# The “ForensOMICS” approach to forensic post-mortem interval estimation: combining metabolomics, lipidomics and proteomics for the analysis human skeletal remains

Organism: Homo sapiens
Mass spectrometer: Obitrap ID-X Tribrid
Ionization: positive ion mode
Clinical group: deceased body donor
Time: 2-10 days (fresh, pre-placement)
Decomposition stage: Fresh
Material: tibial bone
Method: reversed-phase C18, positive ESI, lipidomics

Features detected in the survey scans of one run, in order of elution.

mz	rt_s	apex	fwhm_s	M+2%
415.3297	189	7.5e5	5	-
488.3110	189	6.2e5	5	-
441.2523	189	5.4e5	6	-
413.3138	189	3.9e5	5	-
447.2693	189	3.8e5	6	-
369.2979	189	2.4e5	6	-
950.6333	189	4.2e5	6	-
617.9321	189	3.1e5	12	-
642.4228	189	2.7e5	3	-
379.2822	191	1.2e6	7	-
1173.8029	191	1.1e6	4	18
523.3601	191	8.2e5	5	-
955.5883	191	4.8e5	6	-
620.4092	191	3.4e5	3	-
521.3810	191	2.7e5	7	-
459.3447	191	2.5e5	5	-
657.5335	192	4.5e5	6	-
1170.8543	194	9.9e5	7	-
544.4204	194	4.9e5	8	-
1129.7774	194	1.4e6	3	21
656.5301	194	1.1e6	6	-
575.4127	194	6.1e5	2	-
452.5192	194	5.5e5	5	-
473.3449	194	4.9e5	3	-
614.4472	194	4.4e5	11	-
1145.7537	194	4.0e5	2	-
517.3711	194	3.7e5	3	-
585.4414	194	3.4e5	10	-
561.3971	194	3.3e5	2	-
640.5350	194	3.0e5	10	-
1189.7789	194	2.4e5	6	-
509.3212	195	4.6e5	7	-
456.4051	195	4.3e5	8	-
739.5358	195	2.4e5	8	-
482.4210	195	3.9e5	6	-
391.3424	195	2.9e5	8	-
613.5074	196	3.6e5	7	-
598.3965	196	2.6e5	3	-
573.9060	196	4.2e5	4	-
550.9200	196	4.1e5	9	-
449.1525	196	3.6e5	6	-
551.8931	197	3.5e5	4	-
612.5038	197	9.8e5	8	-
1086.7546	197	6.6e5	6	-
501.3554	197	6.3e5	6	-
576.3838	197	4.1e5	4	-
1083.8048	197	2.8e5	7	-
457.2871	197	2.6e5	6	-
554.3706	197	2.6e5	3	-
1085.7511	199	9.8e5	5	-
858.0992	199	6.7e5	7	-
800.0577	199	5.8e5	6	-
686.5555	199	5.5e5	13	-
589.4431	199	5.5e5	5	-
843.5818	199	4.9e5	4	-
541.4152	199	3.5e5	9	-
665.4617	199	3.4e5	6	-
563.4298	199	3.4e5	6	-
1140.8162	199	3.2e5	11	-
707.5073	199	2.8e5	6	-
864.6235	199	2.7e5	6	-
759.4982	199	2.6e5	4	-
727.9973	199	2.4e5	5	-
665.4957	200	1.3e6	6	-
814.0734	200	1.2e6	4	-
487.3603	200	1.1e6	3	-
429.3184	200	1.0e6	3	-
600.3991	200	1.0e6	2	-
507.3653	200	1.0e6	3	-
383.3135	200	8.0e5	3	-
531.3862	200	7.9e5	4	-
408.3685	200	7.6e5	11	-
672.4888	200	7.5e5	4	-
441.2975	200	7.4e5	5	-
385.2928	200	7.4e5	2	-
690.4958	200	7.4e5	11	-
457.3134	200	7.3e5	2	-
776.5715	200	7.3e5	6	-
712.5072	200	7.1e5	3	-
510.4359	200	7.1e5	3	-
473.3446	200	6.9e5	3	-
480.4257	200	6.9e5	4	-
575.4124	200	6.8e5	3	-
601.4705	200	6.6e5	7	-
496.3844	200	6.4e5	18	-
902.1248	200	6.4e5	3	-
879.6099	200	6.2e5	6	-
707.4860	200	6.1e5	4	-
628.4985	200	6.1e5	4	-
552.4003	200	6.0e5	5	-
821.5688	200	5.3e5	12	-
519.3436	200	5.3e5	3	-
469.3927	200	5.2e5	7	-
501.3393	200	5.2e5	3	-
716.5157	200	5.1e5	5	-
493.2546	200	5.0e5	4	-
532.3862	200	4.9e5	3	-
760.5399	200	4.9e5	3	-
443.2978	200	4.8e5	2	-
417.3454	200	4.8e5	2	-
355.2820	200	4.7e5	5	-
713.4954	200	4.7e5	3	-
388.2546	200	4.7e5	9	-
836.5878	200	4.7e5	6	-
1096.7903	200	4.5e5	4	-
497.4237	200	4.4e5	2	-
413.2877	200	4.4e5	4	-
432.2801	200	4.3e5	3	-
791.5924	200	4.3e5	5	-
545.3654	200	4.2e5	4	-
356.2925	200	4.2e5	2	-
778.5462	200	4.2e5	3	-
463.3783	200	4.2e5	9	-
519.3657	200	4.1e5	7	-
561.3966	200	3.9e5	8	-
964.7126	200	3.9e5	6	-
920.6857	200	3.9e5	7	-
923.6360	200	3.9e5	3	-
1057.7003	200	3.8e5	5	41
865.5945	200	3.7e5	3	-
715.4357	200	3.7e5	3	-
728.5874	200	3.6e5	3	-
525.3522	200	3.6e5	3	-
538.4673	200	3.6e5	6	-
664.4352	200	3.5e5	4	-
421.3524	200	3.5e5	4	-
369.2613	200	3.4e5	2	-
605.4226	200	3.4e5	6	-
390.2980	200	3.4e5	3	-
573.4334	200	3.4e5	4	-
1101.7277	200	3.4e5	5	-
465.3445	200	3.3e5	3	-
686.9507	200	3.3e5	2	-
887.6079	200	3.2e5	5	-
983.7502	200	3.1e5	3	-
541.4500	200	3.1e5	11	-
457.3501	200	3.1e5	3	-
549.0607	200	3.0e5	5	-
718.5947	200	3.0e5	3	-
408.3323	200	2.9e5	24	-
423.3876	200	2.9e5	4	-
666.4645	200	2.9e5	5	-
476.3066	200	2.9e5	3	-
393.2099	200	2.9e5	4	-
760.5770	200	2.8e5	11	-
910.1223	200	2.8e5	9	-
945.6496	200	2.8e5	6	-
585.4754	200	2.8e5	4	-
591.3873	200	2.7e5	3	-
546.3526	200	2.7e5	4	-
750.0099	200	2.7e5	2	-
411.3085	200	2.7e5	5	-
774.5009	200	2.6e5	6	-
922.6659	200	2.6e5	16	-
439.3400	200	2.5e5	4	-
683.9717	200	2.4e5	7	-
368.3162	201	8.4e5	5	-
578.4155	201	4.3e5	6	-
620.4377	201	3.5e5	5	-
502.4101	201	2.9e5	8	-
805.5707	201	2.8e5	3	-
1053.7669	201	2.5e5	7	-
997.6988	203	6.4e5	4	23
1013.6743	203	3.5e5	4	-
1006.6596	203	3.3e5	6	-
530.4410	204	4.1e5	7	-
496.8763	204	2.9e5	7	-
519.0421	205	2.8e5	3	-
402.3943	205	2.8e5	6	-
394.3318	206	1.4e6	6	-
524.4519	206	7.8e5	6	-
1034.6908	206	6.0e5	5	19
1168.8482	206	4.4e5	7	-
487.3606	206	4.4e5	5	-
820.5980	206	4.2e5	7	-
1008.7388	206	4.0e5	3	-
901.6236	206	3.9e5	3	-
596.5092	206	3.8e5	6	-
858.6013	206	3.7e5	2	-
672.5252	206	3.4e5	20	-
1052.7641	206	3.4e5	2	-
534.3855	206	3.3e5	8	-
876.6595	206	2.9e5	3	-
1184.8430	206	2.8e5	3	-
1011.6151	206	2.8e5	3	-
714.5870	206	1.1e6	7	11
953.6732	206	5.4e5	4	-
888.1099	206	3.0e5	5	-
474.8634	207	3.6e5	7	-
950.7245	208	1.1e6	6	-
556.4587	208	7.7e5	6	-
533.3813	208	6.1e5	7	-
792.5617	208	5.7e5	22	-
535.9015	208	4.3e5	26	-
624.4550	208	3.6e5	30	-
528.4264	208	2.8e5	9	-
525.4553	208	2.6e5	6	-
668.4815	209	5.7e5	7	-
638.5348	209	3.0e5	9	-
461.8654	210	4.5e5	6	-
